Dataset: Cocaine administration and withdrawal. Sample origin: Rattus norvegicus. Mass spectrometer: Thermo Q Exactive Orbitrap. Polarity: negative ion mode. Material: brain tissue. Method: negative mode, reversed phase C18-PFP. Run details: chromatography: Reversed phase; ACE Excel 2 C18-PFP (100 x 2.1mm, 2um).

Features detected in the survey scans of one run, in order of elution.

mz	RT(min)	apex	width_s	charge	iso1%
873.3	5.51	3.1e5	30	-	-
319.3	5.51	6.2e4	2	-	-
205.2	5.52	9.8e5	2	1	15
887.2	5.52	1.4e5	36	-	-
450.3	5.52	1.3e5	2	1	27
832.7	5.52	8.3e4	4	-	-
271.3	5.52	6.9e4	3	1	15
315.0	5.52	5.3e4	4	-	-
902.2	5.52	4.9e4	6	-	-
307.3	5.52	9.5e5	2	1	20
875.3	5.53	1.3e5	46	-	-
357.3	5.54	7.9e4	2	1	32
872.6	5.54	7.5e4	2	-	-
295.3	5.56	7.8e5	3	1	20
888.4	5.56	9.8e4	3	-	-
500.3	5.57	1.5e5	1	1	34
886.7	5.57	1.0e5	4	-	-
810.6	5.57	5.0e4	8	-	-
644.6	5.57	4.6e4	7	-	-
809.5	5.57	4.2e4	8	-	-
476.3	5.58	2.8e5	2	1	33
646.7	5.58	2.5e5	44	-	-
894.6	5.58	5.4e4	2	-	-
318.5	5.58	2.3e7	2	1	20
317.7	5.58	6.6e6	4	-	-
316.7	5.58	9.4e5	2	-	-
637.5	5.58	8.4e5	2	1	32
636.5	5.58	5.4e5	2	-	-
364.3	5.58	3.3e5	2	1	20
635.5	5.58	1.7e5	2	-	-
645.8	5.58	1.2e5	28	-	-
415.2	5.58	5.4e4	2	1	32
317.5	5.59	3.9e6	2	-	-
363.2	5.59	9.2e4	2	-	-
559.6	5.59	6.7e4	4	1	55
315.6	5.59	6.5e4	2	-	-
353.4	5.60	3.1e5	3	1	24
602.1	5.60	2.7e5	2	1	32
345.3	5.60	2.2e5	46	-	-
445.4	5.60	1.0e5	50	1	45
